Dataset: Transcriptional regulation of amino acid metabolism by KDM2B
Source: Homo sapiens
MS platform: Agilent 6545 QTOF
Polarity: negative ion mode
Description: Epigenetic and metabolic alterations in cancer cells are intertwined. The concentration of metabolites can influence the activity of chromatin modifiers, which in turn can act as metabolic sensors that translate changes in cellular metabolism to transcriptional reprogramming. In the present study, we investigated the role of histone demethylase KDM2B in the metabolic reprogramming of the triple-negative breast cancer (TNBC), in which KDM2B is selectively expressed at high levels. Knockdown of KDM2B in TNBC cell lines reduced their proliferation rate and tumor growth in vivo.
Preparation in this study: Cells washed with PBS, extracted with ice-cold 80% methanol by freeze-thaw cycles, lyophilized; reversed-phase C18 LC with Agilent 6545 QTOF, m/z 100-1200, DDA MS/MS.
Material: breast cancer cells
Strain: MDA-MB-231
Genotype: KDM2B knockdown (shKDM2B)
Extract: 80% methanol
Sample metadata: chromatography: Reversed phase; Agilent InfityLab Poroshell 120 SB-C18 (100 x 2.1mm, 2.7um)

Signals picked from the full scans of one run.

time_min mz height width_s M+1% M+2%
3.82 294.0297 1.6e5 5 13 -
3.82 318.0096 6.0e4 6 13 -
3.82 429.0758 4.9e4 4 31 16
3.82 187.0602 4.6e4 40 - -
3.82 284.0010 4.5e4 6 - -
3.83 302.1354 8.0e4 4 20 -
3.83 291.1023 7.3e4 4 - -
3.83 244.1298 7.1e4 4 - -
3.84 366.1306 7.5e4 4 20 -
3.84 209.0277 5.2e4 4 - -
3.87 888.8760 5.8e4 3 71 -
3.88 489.1293 8.3e4 4 22 -
3.88 201.1235 5.3e4 4 - -
3.89 235.0720 2.3e5 4 - -
3.89 379.1620 7.0e4 3 16 -
3.89 317.1252 4.6e4 4 15 -
3.90 330.1677 2.3e5 4 13 -
3.90 258.1458 8.1e4 4 - -
3.91 198.9358 1.4e5 214 - -
3.91 205.8390 4.8e4 37 - -
3.93 265.0832 3.8e5 4 13 -
3.93 199.8042 3.6e5 65 - -
3.96 247.1118 3.0e5 3 12 -
3.96 201.8014 7.5e4 65 - -
3.97 207.8360 4.7e4 35 - -
3.97 263.1073 4.7e4 3 - -
3.99 331.1774 1.0e5 4 18 -
4.00 587.3408 5.2e4 4 27 -
4.03 253.0960 1.3e5 4 - -
4.03 463.1948 6.5e4 4 28 -
4.04 581.1912 5.6e4 4 52 -
4.05 287.0882 3.6e5 4 12 -
4.05 277.0596 1.2e5 4 - -
4.05 241.0823 9.5e4 3 11 -
4.06 116.0339 1.2e5 87 - -
4.07 280.1070 2.0e5 4 11 30
4.07 330.1674 6.3e4 4 - -
4.08 231.1349 6.5e4 3 - -
4.10 374.1569 1.0e5 4 17 -
4.10 306.0762 6.7e4 5 - -
4.12 279.1347 4.1e5 4 - -
4.12 315.1118 4.9e4 4 14 -
4.13 143.0700 2.3e5 5 - -
4.13 259.1301 1.9e5 4 10 -
4.13 362.1009 1.8e5 7 17 27
4.13 236.0927 9.2e4 8 - -
4.13 179.0340 8.9e4 6 - -
4.13 187.0601 6.6e4 12 - -
4.14 173.0447 4.1e5 5 - -
4.14 216.9806 1.3e5 5 - -
4.14 188.0920 4.8e4 3 - -
4.15 276.1454 1.7e5 4 12 -
4.15 317.0986 4.4e4 4 15 -
4.16 360.1774 4.7e4 3 16 -
4.17 230.0124 3.1e5 4 - -
4.18 437.1682 3.7e5 4 21 4
4.18 294.1230 6.2e4 4 10 32
4.18 259.0484 4.8e4 4 - -
4.19 441.1623 1.9e5 4 22 -
4.19 176.0361 1.9e5 11 - -
4.19 309.1093 1.8e5 4 17 2
4.21 346.1615 6.8e4 5 17 -
4.22 447.2105 4.7e4 4 22 -
4.23 245.1141 3.5e5 4 10 -
4.23 180.0324 1.4e5 4 - -
4.23 279.1346 7.2e4 4 19 -
4.23 221.8509 6.9e4 37 - -
4.23 645.2496 6.6e4 4 31 8
4.24 225.0876 1.2e5 4 13 -
4.27 259.0827 7.0e4 3 - -
4.28 237.1008 3.4e5 4 9 33
4.28 269.1120 9.5e4 4 - -
4.29 249.0626 7.5e4 3 - -
4.29 158.0810 6.7e4 2 - -
4.29 355.0967 5.1e4 4 21 -
4.30 702.3673 8.4e4 4 40 9
4.30 233.0964 5.6e4 4 - -
4.31 271.0858 8.6e4 2 14 26
4.33 523.1681 4.7e4 4 26 -
4.34 153.0182 8.7e4 4 - -
4.34 271.0477 5.4e4 36 - -
4.35 221.0929 1.9e5 4 14 -
4.36 481.1079 1.6e5 4 23 8
4.36 302.1726 5.6e4 4 - -
4.36 352.0645 6.8e4 4 13 13
4.37 258.1458 1.1e5 3 - -
4.37 308.0744 5.3e4 4 - -
4.38 267.1114 1.8e5 4 14 36
4.39 236.0593 1.8e5 3 - -
4.39 147.0096 1.2e5 6 - -
4.39 252.0537 5.4e4 6 - -
4.39 316.1512 5.4e4 4 14 -
4.39 259.0483 4.7e4 6 - -
4.40 432.1081 2.2e5 4 16 4
4.40 318.1091 7.4e4 4 17 -
4.40 223.8483 6.4e4 37 11 -
4.40 235.9260 6.0e4 215 - -
4.46 262.0377 1.1e5 28 - -
4.47 295.1060 1.4e5 4 10 32
4.47 263.0341 7.7e4 30 - -
4.47 447.2095 5.8e4 5 - -
4.48 521.2353 5.4e4 3 31 -
4.50 161.0445 1.0e5 4 - -
4.51 478.2407 1.8e5 3 25 -
4.51 289.0581 1.1e5 176 - -
4.52 244.0991 3.9e5 4 - -
4.52 378.9450 3.8e5 4 12 96
4.52 316.0807 3.7e5 4 9 -
4.52 146.0811 3.6e5 4 - -
4.52 332.0967 3.5e5 4 13 -
4.52 459.1955 1.9e5 3 16 -
4.52 445.1990 1.5e5 3 - -
4.52 88.0389 1.3e5 3 - -
4.52 342.9681 1.1e5 4 - -
4.52 348.0613 1.0e5 4 - -
4.52 382.9383 9.7e4 4 - -
4.52 243.1027 9.6e4 4 - -
4.52 193.0156 8.9e4 144 - -
4.52 280.0760 8.9e4 4 - -
4.52 308.0989 6.3e4 5 - -
4.52 404.9407 6.2e4 4 - -
4.52 331.1172 6.1e4 4 - -
4.52 406.9379 5.9e4 5 17 33
4.52 294.1194 5.5e4 3 - -
4.52 344.9655 5.5e4 4 - -
4.52 471.1965 5.4e4 3 - -
4.53 281.0991 3.9e5 4 10 -
4.53 276.0617 3.5e5 4 10 30
4.53 464.2249 2.6e5 3 24 -
4.53 302.1054 2.0e5 4 17 19
4.53 264.1088 1.3e5 4 - -
4.53 344.1466 9.6e4 3 19 -
4.53 288.1068 8.6e4 3 - -
4.53 301.1085 5.9e4 3 - -
4.53 206.0448 5.3e4 4 - -
4.53 320.1155 5.2e4 4 - -
4.53 318.0286 4.6e4 4 - -
4.53 226.0883 4.4e4 4 - -
4.54 227.1031 2.6e5 4 13 -
4.54 130.0859 8.6e4 6 - -
4.55 267.0959 4.9e4 5 - -
4.55 283.0877 4.5e4 4 - -
4.57 164.0240 5.4e4 108 - -
4.58 194.0348 2.2e5 210 - -
4.59 279.0840 9.9e4 4 - -
4.60 231.0868 5.5e4 9 - -
4.61 146.0254 6.2e4 25 - -
4.61 380.1829 2.5e5 4 18 2
4.63 223.8483 6.9e4 23 - -
4.64 161.0445 9.4e4 11 - -
4.66 205.8390 4.4e4 24 - -
4.67 229.1554 9.3e4 4 14 -
4.67 330.1676 6.0e4 4 18 -
4.67 358.1983 4.7e4 4 - -
4.68 231.0442 9.7e4 4 14 -
4.69 357.0894 7.4e4 4 19 10
4.69 303.0650 6.1e4 3 - -
4.69 269.0733 6.0e4 4 - -
4.69 196.0344 4.5e4 156 - -
4.71 481.1079 1.2e5 4 19 9
4.71 536.2365 7.2e4 3 28 -
4.71 259.0483 5.3e4 13 - -
4.73 221.8510 7.0e4 24 - -
4.74 204.0167 8.7e4 50 - -
4.74 703.3651 4.5e4 3 33 7
4.76 437.1681 4.5e4 4 24 -
4.76 229.8817 4.3e4 25 - -
4.78 176.0372 2.4e5 6 - -
4.78 130.0496 4.6e4 67 - -
4.79 165.0205 1.6e5 73 - -
4.79 332.1254 4.7e4 4 - -
4.81 822.4024 5.7e4 4 42 12
4.81 204.0871 3.7e5 4 - -
4.81 162.8379 1.1e5 66 4 -
4.82 287.0804 7.7e4 4 - -
4.82 241.0103 6.6e4 52 - -
4.82 385.2570 5.0e4 4 22 -
4.83 294.1230 7.0e4 4 - -
4.85 305.0817 2.4e5 4 - -
4.85 314.0915 1.0e5 4 12 36
4.88 204.0169 8.9e4 5 - -
4.88 236.0928 5.7e4 5 - -
4.89 154.0863 7.6e4 5 - -
4.90 232.0643 1.6e5 6 13 -
4.90 694.7922 5.3e4 3 75 -
4.90 160.8408 1.1e5 65 - -
4.92 382.1009 6.4e4 4 17 -
4.94 211.0604 5.0e4 4 - -
4.95 421.1726 8.3e4 4 24 -
4.95 434.2140 4.4e4 4 23 -
4.96 161.0445 8.9e4 557 - -
4.96 360.1417 5.2e4 4 - -
4.96 585.3271 5.2e4 4 35 -
4.97 117.0542 4.3e5 5 - -
4.97 143.0701 1.7e5 6 - -
4.97 187.0601 1.7e5 6 - -
4.98 235.0220 6.3e4 25 - -
5.00 261.0415 3.2e5 6 - -
5.00 221.0922 1.7e5 4 12 -
5.00 365.1358 1.6e5 6 23 3
